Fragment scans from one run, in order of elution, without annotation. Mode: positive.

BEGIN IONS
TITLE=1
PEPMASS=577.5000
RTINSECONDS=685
577.499 100
486.056 26
440.134 21
421.218 26
401.051 24
319.116 22
300.287 28
210.131 24
205.162 23
166.168 31
151.151 26
98.105 22
95.087 48
53.038 20
END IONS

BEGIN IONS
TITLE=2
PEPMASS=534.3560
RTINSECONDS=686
511.353 3
453.268 3
396.875 3
333.931 2
306.168 2
251.147 10
250.143 100
244.214 2
149.127 5
END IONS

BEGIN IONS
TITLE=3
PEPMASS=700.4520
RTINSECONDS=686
700.462 100
677.344 9
642.438 9
626.133 10
618.059 11
595.601 8
579.078 8
568.222 8
566.197 11
532.023 8
502.202 8
444.304 10
414.307 7
353.227 8
END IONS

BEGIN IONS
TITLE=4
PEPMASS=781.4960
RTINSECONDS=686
781.507 100
753.987 7
719.355 12
670.426 10
641.301 16
600.789 7
586.315 16
449.120 7
422.179 8
415.174 17
355.161 10
184.126 11
184.076 13
161.122 10
END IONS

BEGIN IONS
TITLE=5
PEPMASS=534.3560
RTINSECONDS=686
517.394 3
494.355 2
455.386 2
306.156 3
285.248 2
251.168 6
251.146 6
250.143 100
END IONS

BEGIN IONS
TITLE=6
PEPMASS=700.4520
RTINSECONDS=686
700.454 100
683.290 6
665.389 9
574.972 6
572.204 11
527.160 6
419.205 6
376.326 9
371.226 6
245.102 9
233.821 6
125.128 5
125.098 6
117.097 10
END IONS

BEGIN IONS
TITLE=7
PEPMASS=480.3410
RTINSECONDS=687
440.271 22
439.267 100
327.142 12
END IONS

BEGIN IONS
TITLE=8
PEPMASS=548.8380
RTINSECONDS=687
548.843 100
513.408 39
512.356 38
468.317 26
467.813 28
450.334 48
419.275 55
408.216 25
376.225 30
344.264 47
325.248 25
293.214 70
273.104 42
143.054 23
END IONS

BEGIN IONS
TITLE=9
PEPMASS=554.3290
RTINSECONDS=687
554.334 100
547.121 69
525.364 39
519.376 41
518.387 41
514.284 53
473.404 51
464.400 65
444.052 38
411.267 57
338.106 39
337.248 43
225.888 41
112.116 65
END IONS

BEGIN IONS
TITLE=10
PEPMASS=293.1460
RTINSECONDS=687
280.132 16
264.171 26
250.137 27
223.163 19
222.128 18
201.046 17
179.070 15
149.024 100
137.100 15
105.069 25
93.035 14
91.056 31
79.055 21
77.041 24
END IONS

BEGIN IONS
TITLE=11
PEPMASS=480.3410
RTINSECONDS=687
440.272 25
439.267 100
327.143 11
END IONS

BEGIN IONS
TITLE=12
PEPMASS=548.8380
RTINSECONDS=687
513.324 94
508.354 71
460.718 85
453.300 74
449.108 68
447.358 71
423.240 76
407.270 68
293.083 71
201.100 71
182.896 71
159.143 71
112.111 91
101.060 100
END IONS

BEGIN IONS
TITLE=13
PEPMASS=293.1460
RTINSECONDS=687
266.200 75
265.076 31
250.163 63
237.138 34
233.106 23
219.067 43
201.055 42
167.083 22
165.032 28
149.030 100
149.021 69
147.123 22
109.070 25
107.079 36
END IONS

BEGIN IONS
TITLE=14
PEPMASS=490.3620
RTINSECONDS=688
490.359 52
473.318 83
455.282 60
406.254 63
396.229 45
386.086 83
385.272 43
358.295 100
352.799 85
349.177 43
329.210 60
217.108 83
185.100 43
177.092 97
END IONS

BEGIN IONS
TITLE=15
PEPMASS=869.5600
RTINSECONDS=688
869.554 100
862.001 6
858.489 7
829.352 7
788.468 6
727.386 9
631.403 9
603.226 9
562.384 10
548.466 5
454.339 22
414.238 6
353.228 6
101.063 6
END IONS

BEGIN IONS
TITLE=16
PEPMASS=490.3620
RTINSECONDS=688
472.230 100
456.319 31
455.269 82
449.229 33
437.292 27
370.806 23
365.155 23
316.271 23
314.288 25
260.243 33
248.999 34
207.076 33
199.192 30
191.113 23
END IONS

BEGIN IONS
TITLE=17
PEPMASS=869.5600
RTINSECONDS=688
869.552 100
841.682 9
813.940 11
813.678 14
806.491 9
785.539 6
733.257 8
731.558 6
680.727 16
614.347 5
482.311 8
474.381 6
406.206 6
341.200 7
END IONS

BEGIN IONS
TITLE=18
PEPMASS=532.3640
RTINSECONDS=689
517.310 57
515.818 55
497.421 98
491.231 59
424.657 75
395.144 86
368.260 64
355.294 68
333.268 77
321.263 55
261.088 100
207.071 98
163.981 57
163.147 55
END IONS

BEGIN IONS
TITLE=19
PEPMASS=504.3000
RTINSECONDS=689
486.436 95
486.401 100
404.271 70
369.321 58
292.231 86
251.109 67
224.203 77
190.130 68
182.995 63
175.969 47
150.036 49
118.096 72
117.086 51
115.076 61
END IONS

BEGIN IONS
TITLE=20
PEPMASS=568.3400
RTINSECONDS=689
527.398 87
509.357 72
496.329 83
485.274 63
449.165 67
370.315 89
356.219 63
324.145 76
295.117 83
283.266 96
217.854 61
137.056 59
133.088 100
119.053 65
END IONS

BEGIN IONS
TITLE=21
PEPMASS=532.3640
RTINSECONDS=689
514.446 46
498.292 48
496.382 64
491.250 59
475.278 100
423.179 56
405.263 97
336.714 46
308.185 59
238.190 84
209.079 46
169.086 43
101.064 46
96.926 52
END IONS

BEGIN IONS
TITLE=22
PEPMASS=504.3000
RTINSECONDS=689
489.114 40
464.281 82
464.241 49
412.913 62
383.041 36
360.255 42
346.327 41
324.210 47
277.096 51
227.147 51
224.208 59
194.140 86
117.093 100
74.102 45
END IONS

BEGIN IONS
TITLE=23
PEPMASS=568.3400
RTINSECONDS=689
568.340 54
551.387 39
532.370 62
523.336 26
523.318 30
458.312 100
431.438 33
431.359 28
373.208 31
279.182 28
275.047 28
271.103 55
203.110 62
81.042 30
END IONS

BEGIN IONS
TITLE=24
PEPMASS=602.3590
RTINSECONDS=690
586.412 67
568.207 67
518.312 64
478.973 78
462.161 64
422.011 69
387.229 67
379.872 94
373.742 86
369.171 100
325.291 81
320.032 89
217.087 69
95.090 69
END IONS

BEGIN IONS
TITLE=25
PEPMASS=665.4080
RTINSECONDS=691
648.364 60
637.350 41
625.373 41
618.020 54
615.728 54
525.837 43
524.466 59
519.419 56
466.940 43
465.078 87
455.221 47
438.128 49
411.240 47
265.123 100
END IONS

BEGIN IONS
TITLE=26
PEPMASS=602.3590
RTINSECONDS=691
567.265 51
509.216 71
495.317 86
473.269 56
445.263 47
395.243 75
366.270 42
282.237 41
260.130 41
259.175 61
215.960 100
184.899 42
171.079 42
122.095 41
END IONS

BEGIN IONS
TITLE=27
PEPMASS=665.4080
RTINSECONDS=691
648.399 49
624.292 45
622.923 44
620.383 40
603.445 51
572.845 82
548.477 100
545.402 44
524.475 87
522.997 51
379.285 44
271.164 69
215.074 47
176.141 87
END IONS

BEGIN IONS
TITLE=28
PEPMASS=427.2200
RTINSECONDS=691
387.298 8
387.162 10
386.256 13
381.287 13
345.239 14
315.154 17
315.123 100
270.738 12
195.125 9
167.108 19
167.097 13
161.107 10
149.029 11
121.100 8
END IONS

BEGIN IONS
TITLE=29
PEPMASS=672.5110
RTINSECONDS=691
655.519 20
655.503 37
655.481 23
630.392 44
497.245 17
415.265 15
373.163 15
329.332 38
309.197 15
221.140 23
133.085 100
125.131 18
89.062 14
89.057 19
END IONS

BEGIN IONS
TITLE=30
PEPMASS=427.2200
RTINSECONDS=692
387.273 73
382.374 23
381.313 34
344.177 32
315.158 29
315.130 100
315.109 32
311.292 30
310.230 36
246.109 27
225.042 29
189.015 32
143.079 22
135.118 25
END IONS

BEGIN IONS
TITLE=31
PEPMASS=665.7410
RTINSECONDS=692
625.326 70
621.168 39
594.903 77
513.313 41
454.129 42
453.128 100
414.194 39
395.261 36
383.244 58
381.291 53
345.194 50
289.224 38
267.171 42
216.103 36
END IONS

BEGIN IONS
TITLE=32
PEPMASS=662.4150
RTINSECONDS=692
662.414 100
620.320 13
599.385 11
545.398 16
521.119 14
516.381 15
387.424 12
374.257 10
309.192 10
250.139 27
237.122 12
218.956 10
194.122 10
190.130 32
END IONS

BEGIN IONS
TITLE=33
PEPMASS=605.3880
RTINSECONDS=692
605.392 100
587.387 4
535.209 5
522.978 5
482.799 4
461.264 5
457.326 11
442.321 4
437.233 4
412.161 7
252.274 5
220.989 4
165.100 4
132.071 5
END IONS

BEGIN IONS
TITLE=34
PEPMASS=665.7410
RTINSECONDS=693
665.746 100
622.039 7
621.318 8
616.247 11
590.173 9
583.547 14
525.494 7
484.232 6
455.266 7
366.207 6
301.072 6
259.132 9
214.188 6
149.022 6
END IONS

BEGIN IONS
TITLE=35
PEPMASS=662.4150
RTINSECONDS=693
622.328 100
621.409 35
619.407 37
604.539 35
559.352 56
538.681 51
516.254 44
357.742 40
275.096 37
186.092 36
182.123 48
142.132 35
135.119 35
87.084 43
END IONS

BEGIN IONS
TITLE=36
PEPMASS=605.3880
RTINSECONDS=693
605.388 100
547.364 9
533.404 29
527.198 25
493.301 10
413.316 12
408.470 14
346.171 14
314.285 12
284.917 9
199.093 8
196.959 8
167.079 10
121.103 12
END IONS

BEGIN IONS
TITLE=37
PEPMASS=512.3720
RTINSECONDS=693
512.379 5
495.393 7
494.392 13
494.374 6
476.376 4
285.250 11
285.240 13
284.182 7
228.161 6
211.153 16
210.150 100
182.155 13
128.072 38
111.041 4
END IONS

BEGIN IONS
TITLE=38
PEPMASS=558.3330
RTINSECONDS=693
541.353 53
524.340 83
523.336 50
517.310 79
495.317 44
482.302 47
450.182 52
315.163 50
266.872 53
261.159 55
211.158 100
210.146 42
157.101 39
110.057 39
END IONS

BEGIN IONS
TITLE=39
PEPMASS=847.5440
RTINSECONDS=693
847.544 100
830.394 3
807.400 5
777.145 4
776.863 4
762.497 4
686.533 4
575.524 7
473.206 4
463.155 3
452.098 5
301.195 4
265.058 4
255.091 3
END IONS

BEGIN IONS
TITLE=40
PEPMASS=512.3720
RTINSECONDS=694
494.386 18
345.040 4
286.250 4
285.259 4
285.246 12
284.193 6
284.182 4
211.155 11
210.150 100
182.153 17
128.072 40
111.048 4
111.042 5
100.075 4
END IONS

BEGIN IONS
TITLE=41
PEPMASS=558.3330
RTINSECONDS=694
525.859 100
523.298 30
522.351 42
518.351 29
517.358 42
498.413 43
444.339 36
389.244 29
325.176 25
280.997 23
265.206 40
210.154 24
200.096 30
131.068 32
END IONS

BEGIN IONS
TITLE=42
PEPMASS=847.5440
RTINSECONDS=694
847.549 100
806.288 7
783.239 9
762.515 13
631.283 7
625.359 8
508.658 8
483.372 11
476.962 7
473.300 7
471.263 6
464.064 8
401.225 7
262.204 8
END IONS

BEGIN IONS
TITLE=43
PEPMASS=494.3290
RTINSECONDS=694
476.365 59
454.334 69
453.319 56
419.288 37
395.274 64
392.294 60
210.162 49
210.151 79
182.154 63
172.126 37
135.115 37
128.070 100
111.049 51
93.075 36
END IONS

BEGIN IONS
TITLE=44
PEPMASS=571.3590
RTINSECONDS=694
535.700 69
532.220 69
531.360 96
531.289 100
530.338 76
514.315 51
447.770 100
395.222 76
293.996 57
261.002 51
201.108 78
177.117 67
133.086 65
115.082 59
END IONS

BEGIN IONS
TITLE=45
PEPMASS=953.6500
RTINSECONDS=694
953.636 100
931.833 2
914.379 3
895.470 2
880.717 3
746.280 3
718.844 4
651.096 5
625.259 5
546.322 4
534.055 2
453.257 3
389.194 2
237.132 3
END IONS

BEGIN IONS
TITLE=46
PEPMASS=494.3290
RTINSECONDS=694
477.420 36
476.301 32
453.234 40
413.197 33
343.918 33
327.302 46
210.159 59
210.145 64
182.160 100
182.153 31
169.101 35
128.072 83
103.037 29
89.062 53
END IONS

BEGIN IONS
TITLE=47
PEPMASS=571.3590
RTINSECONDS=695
571.365 100
514.403 29
470.296 56
457.344 44
455.342 27
432.071 40
407.258 28
370.297 23
288.196 41
265.165 22
226.151 26
193.132 31
137.100 19
89.051 19
END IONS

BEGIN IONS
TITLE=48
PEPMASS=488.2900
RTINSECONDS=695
471.254 36
456.323 66
442.394 100
440.224 24
418.903 31
388.189 50
342.029 23
327.165 23
320.820 24
229.161 24
196.132 55
175.080 35
111.046 23
90.986 41
END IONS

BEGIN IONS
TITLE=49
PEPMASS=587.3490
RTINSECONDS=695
554.370 77
547.396 45
485.284 37
479.997 38
479.295 38
476.483 37
449.305 50
351.169 100
349.120 32
337.219 37
234.110 85
232.990 35
131.152 35
104.073 36
END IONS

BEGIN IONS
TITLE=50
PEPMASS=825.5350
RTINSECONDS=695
825.534 100
780.429 7
768.470 6
693.323 4
681.159 6
590.241 4
494.453 5
480.155 6
396.225 5
314.271 4
283.691 4
248.167 3
201.122 4
69.033 3
END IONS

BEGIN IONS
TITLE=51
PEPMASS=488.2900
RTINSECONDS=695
472.441 37
448.323 100
448.290 42
442.391 39
413.235 43
407.251 65
346.279 33
340.265 57
321.287 49
268.091 34
249.205 33
242.132 35
196.166 37
191.032 35
END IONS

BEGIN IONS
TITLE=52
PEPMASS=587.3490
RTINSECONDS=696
569.278 39
547.315 31
546.297 100
541.418 36
530.459 29
449.259 29
447.243 45
396.291 29
363.279 39
291.158 33
283.856 43
247.059 45
166.101 28
89.062 33
END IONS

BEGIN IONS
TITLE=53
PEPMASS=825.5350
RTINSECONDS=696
825.537 100
812.024 3
808.348 3
795.904 3
780.424 6
766.457 5
680.289 3
593.912 3
578.394 2
533.156 2
488.314 3
349.199 7
328.177 2
176.093 3
END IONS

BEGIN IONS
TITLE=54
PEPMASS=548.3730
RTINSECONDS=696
540.422 4
524.674 6
486.264 4
461.446 4
427.256 4
410.267 5
334.082 14
331.109 4
322.243 7
320.184 9
265.172 9
265.159 5
264.158 100
83.086 4
END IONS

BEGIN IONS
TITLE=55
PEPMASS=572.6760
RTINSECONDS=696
571.054 81
555.433 64
545.357 62
538.364 83
503.282 77
472.365 100
433.272 66
422.398 79
422.257 64
401.124 62
301.133 66
265.141 74
123.120 77
117.064 72
END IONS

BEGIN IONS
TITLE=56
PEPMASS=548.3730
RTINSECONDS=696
530.484 7
503.364 7
478.192 8
423.124 8
354.222 7
345.395 6
343.228 9
321.254 9
286.248 6
265.177 9
265.160 21
264.162 100
249.145 9
215.149 11
END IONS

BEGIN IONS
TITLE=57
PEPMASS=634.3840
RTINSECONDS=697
634.386 100
606.317 23
596.365 15
576.457 13
561.213 18
543.682 54
508.512 11
418.310 21
360.214 19
329.196 11
305.133 12
295.169 10
209.086 11
164.939 10
END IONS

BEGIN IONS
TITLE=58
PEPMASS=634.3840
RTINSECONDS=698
620.007 87
617.494 60
599.363 85
568.304 62
536.311 62
511.815 100
510.244 98
437.286 69
433.673 60
344.809 79
314.695 71
236.122 54
171.013 85
151.076 73
END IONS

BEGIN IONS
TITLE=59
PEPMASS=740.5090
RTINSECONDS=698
704.272 33
698.475 60
697.493 43
697.471 100
673.277 61
649.993 19
649.930 19
605.690 48
600.506 23
599.516 34
599.495 41
390.300 20
164.017 69
164.004 43
END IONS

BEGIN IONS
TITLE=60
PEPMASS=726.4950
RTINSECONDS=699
704.123 13
699.213 25
693.462 15
684.466 16
680.468 12
603.485 15
585.497 48
431.261 20
293.714 19
279.141 36
271.153 16
251.151 14
183.131 15
164.014 100
END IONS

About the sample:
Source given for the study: cover crops
Preparation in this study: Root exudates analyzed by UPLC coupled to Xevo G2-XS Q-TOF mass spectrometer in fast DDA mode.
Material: root exudate
Dataset: CoverCrop RootExudates LCMS/MS DDA
